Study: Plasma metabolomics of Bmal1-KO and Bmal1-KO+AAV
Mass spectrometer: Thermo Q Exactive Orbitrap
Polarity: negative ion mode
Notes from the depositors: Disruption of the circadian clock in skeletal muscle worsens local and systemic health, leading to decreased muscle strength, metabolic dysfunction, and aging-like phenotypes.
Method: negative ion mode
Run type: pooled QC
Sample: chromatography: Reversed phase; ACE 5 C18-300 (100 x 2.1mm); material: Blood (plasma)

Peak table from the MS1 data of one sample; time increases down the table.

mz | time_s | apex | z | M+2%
92.006 | 854 | 6.7e4 | - | -
868.530 | 854 | 2.9e4 | - | -
326.187 | 856 | 4.4e4 | - | -
258.915 | 856 | 6.2e4 | - | -
271.137 | 856 | 2.3e4 | - | -
271.228 | 858 | 7.4e4 | 1 | -
900.577 | 858 | 2.2e4 | - | -
291.160 | 859 | 1.4e5 | 1 | -
147.939 | 860 | 1.9e4 | - | -
299.259 | 861 | 4.7e4 | 1 | -
338.208 | 863 | 2.1e4 | - | -
337.205 | 863 | 1.0e5 | - | -
201.038 | 863 | 2.1e4 | - | -
293.212 | 864 | 2.6e4 | - | -
239.068 | 865 | 2.9e4 | - | -
327.254 | 868 | 3.4e4 | - | -
291.160 | 868 | 6.5e4 | - | -
213.186 | 868 | 2.3e4 | - | -
180.899 | 869 | 7.2e4 | - | -
381.231 | 870 | 5.8e4 | 1 | -
182.896 | 870 | 2.6e4 | - | -
92.006 | 872 | 6.5e4 | - | -
564.343 | 872 | 1.9e4 | - | -
425.257 | 873 | 3.0e4 | - | -
299.259 | 873 | 2.7e4 | - | -
295.228 | 875 | 3.2e4 | - | -
742.531 | 875 | 2.0e4 | - | -
257.212 | 877 | 4.5e4 | 1 | -
305.175 | 877 | 2.2e4 | - | -
250.144 | 879 | 2.3e4 | - | -
255.196 | 880 | 4.7e4 | - | -
307.194 | 880 | 2.5e4 | - | -
339.199 | 881 | 9.1e4 | - | -
92.006 | 881 | 6.0e4 | - | -
295.227 | 881 | 6.0e4 | 1 | -
267.158 | 881 | 2.6e4 | - | -
299.259 | 882 | 2.2e4 | - | -
340.202 | 882 | 2.2e4 | - | -
896.563 | 882 | 7.9e4 | - | -
742.548 | 882 | 2.0e4 | - | -
277.144 | 882 | 6.9e4 | 1 | -
191.931 | 885 | 3.2e4 | - | -
297.243 | 886 | 7.7e4 | 1 | -
144.943 | 886 | 5.9e4 | - | -
819.548 | 886 | 2.4e4 | - | -
102.948 | 886 | 1.1e5 | - | -
886.553 | 886 | 9.7e4 | - | -
857.518 | 886 | 8.5e4 | 1 | -
143.071 | 886 | 7.5e4 | - | -
673.505 | 886 | 4.1e4 | 1 | -
299.201 | 886 | 3.9e4 | 1 | -
227.201 | 886 | 2.4e4 | - | -
157.087 | 886 | 1.0e5 | 1 | -
251.165 | 886 | 5.7e4 | 1 | -
883.533 | 886 | 4.9e4 | 1 | -
793.535 | 886 | 3.6e4 | - | -
213.186 | 886 | 3.0e4 | - | -
858.611 | 886 | 2.9e4 | - | -
627.499 | 886 | 2.5e4 | - | -
879.595 | 887 | 1.5e5 | 1 | 19
818.540 | 887 | 2.6e4 | - | -
136.910 | 887 | 6.5e4 | - | -
939.539 | 887 | 2.3e4 | - | -
92.006 | 887 | 6.7e4 | - | -
897.566 | 888 | 4.0e4 | - | -
249.186 | 889 | 3.2e4 | - | -
295.227 | 890 | 3.2e4 | 1 | -
132.868 | 891 | 1.4e5 | - | -
134.865 | 891 | 1.3e5 | - | -
136.863 | 891 | 5.0e4 | - | -
90.933 | 891 | 2.7e4 | - | -
742.531 | 891 | 2.4e4 | - | -
297.185 | 891 | 5.4e4 | 1 | -
188.933 | 891 | 4.9e4 | - | -
123.902 | 891 | 2.7e4 | - | -
138.907 | 891 | 2.5e4 | - | -
948.489 | 893 | 2.5e4 | - | -
165.041 | 894 | 1.3e5 | - | -
240.059 | 894 | 6.9e4 | - | -
269.212 | 894 | 4.7e4 | 1 | -
241.056 | 894 | 4.1e4 | - | -
938.534 | 894 | 4.0e4 | - | -
871.550 | 895 | 1.3e5 | - | -
223.028 | 895 | 6.5e4 | 1 | 6
481.103 | 895 | 2.7e4 | - | -
219.175 | 895 | 2.7e4 | - | -
240.911 | 898 | 5.9e4 | - | -
92.006 | 898 | 6.5e4 | - | -
285.243 | 900 | 2.6e4 | 1 | -
299.259 | 900 | 2.0e4 | - | -
92.006 | 900 | 5.7e4 | - | -
742.544 | 901 | 2.5e4 | - | -
644.959 | 902 | 2.7e4 | - | -
325.217 | 903 | 8.1e4 | 1 | -
738.508 | 904 | 3.7e4 | - | -
263.165 | 904 | 1.1e5 | 1 | -
317.137 | 904 | 2.5e4 | - | -
739.511 | 905 | 1.9e4 | 1 | -
747.517 | 908 | 2.8e4 | - | -
818.539 | 908 | 2.1e4 | - | -
264.159 | 908 | 2.6e4 | - | -
746.512 | 910 | 9.9e4 | - | -
471.199 | 911 | 4.0e4 | 1 | -
792.531 | 912 | 7.3e4 | - | -
271.228 | 912 | 5.3e4 | 1 | -
311.259 | 913 | 2.5e4 | - | -
473.312 | 913 | 2.1e4 | - | -
269.212 | 913 | 6.4e4 | 1 | -
742.545 | 915 | 2.7e4 | 1 | -
264.160 | 917 | 3.1e4 | 1 | -
742.530 | 918 | 2.7e4 | - | -
748.570 | 919 | 1.1e5 | - | -
749.573 | 919 | 3.2e4 | 1 | -
848.542 | 920 | 5.3e4 | - | -
285.243 | 920 | 2.6e4 | 1 | -
764.522 | 921 | 4.8e4 | - | -
849.547 | 921 | 3.0e4 | - | -
765.524 | 923 | 2.6e4 | - | -
794.530 | 923 | 3.3e4 | - | -
825.548 | 923 | 7.3e4 | - | -
742.530 | 925 | 3.0e4 | - | -
299.259 | 925 | 2.5e4 | 1 | -
824.544 | 926 | 1.4e5 | - | -
922.579 | 927 | 3.7e4 | - | -
743.548 | 927 | 1.9e4 | - | -
818.544 | 928 | 2.0e4 | - | -
369.243 | 929 | 4.0e4 | - | -
92.006 | 931 | 5.3e4 | - | -
220.146 | 932 | 5.8e4 | 1 | -
816.580 | 932 | 4.4e4 | - | -
752.561 | 933 | 2.0e4 | - | -
92.006 | 934 | 5.4e4 | - | -
742.540 | 934 | 2.1e4 | - | -
772.528 | 934 | 2.0e4 | - | -
857.608 | 934 | 9.7e4 | - | -
817.582 | 936 | 2.4e4 | - | -
277.180 | 936 | 3.6e4 | 1 | -
834.521 | 938 | 1.8e4 | 1 | -
744.562 | 944 | 4.4e4 | - | -
297.243 | 944 | 2.0e4 | - | -
240.059 | 945 | 6.4e4 | - | -
223.028 | 945 | 5.4e4 | - | -
241.056 | 945 | 3.9e4 | - | -
313.078 | 945 | 1.5e5 | 1 | 16
581.140 | 945 | 2.7e4 | - | -
91.021 | 945 | 1.9e4 | - | -
277.181 | 946 | 3.0e4 | - | -
745.566 | 946 | 2.0e4 | - | -
327.233 | 949 | 2.3e4 | 1 | -
92.007 | 949 | 5.7e4 | - | -
859.532 | 951 | 3.0e4 | - | -
860.524 | 952 | 2.0e4 | - | -
295.189 | 952 | 4.6e4 | 1 | -
227.201 | 953 | 2.2e4 | - | -
833.518 | 956 | 3.6e4 | - | -
742.533 | 956 | 3.5e4 | - | -
457.184 | 958 | 2.2e4 | - | -
92.006 | 960 | 5.2e4 | - | -
303.233 | 963 | 3.7e4 | 1 | -
409.311 | 963 | 6.3e4 | 1 | -
748.526 | 963 | 3.8e4 | - | -
923.582 | 963 | 2.1e4 | - | -
297.243 | 963 | 2.2e4 | - | -
742.539 | 964 | 2.5e4 | - | -
92.006 | 964 | 5.4e4 | - | -
367.228 | 966 | 4.1e4 | - | -
499.212 | 966 | 2.2e4 | - | -
742.535 | 968 | 3.1e4 | 1 | -
375.275 | 970 | 1.9e4 | - | -
253.217 | 970 | 2.5e4 | - | -
749.528 | 971 | 3.9e4 | - | -
368.234 | 972 | 3.1e4 | 1 | -
748.520 | 972 | 7.1e4 | - | -
367.227 | 972 | 4.8e4 | - | -
487.401 | 974 | 6.6e4 | - | -
279.233 | 978 | 2.9e4 | - | -
533.182 | 979 | 4.0e4 | - | -
535.178 | 979 | 2.1e4 | 1 | -
381.337 | 980 | 2.7e4 | 1 | -
407.203 | 982 | 6.2e4 | 1 | 10
874.560 | 984 | 9.6e4 | 1 | -
351.251 | 984 | 3.6e4 | 1 | -
283.264 | 985 | 3.7e4 | 1 | -
353.248 | 988 | 3.5e4 | 1 | -
92.006 | 988 | 5.6e4 | - | -
297.243 | 989 | 2.4e4 | 1 | -
299.259 | 990 | 1.9e4 | - | -
90.933 | 993 | 2.7e4 | - | -
714.507 | 1001 | 2.3e4 | - | -
816.579 | 1004 | 2.9e4 | - | -
239.090 | 1004 | 2.0e4 | - | -
656.160 | 1004 | 3.6e4 | 1 | 27
240.059 | 1004 | 2.3e4 | - | -
165.041 | 1005 | 1.7e5 | - | -
91.022 | 1005 | 3.3e4 | - | -
740.522 | 1005 | 3.1e4 | - | -
166.040 | 1005 | 2.0e4 | - | -
297.047 | 1005 | 1.9e4 | - | -
655.159 | 1005 | 5.2e4 | - | -
223.028 | 1005 | 2.1e4 | - | -
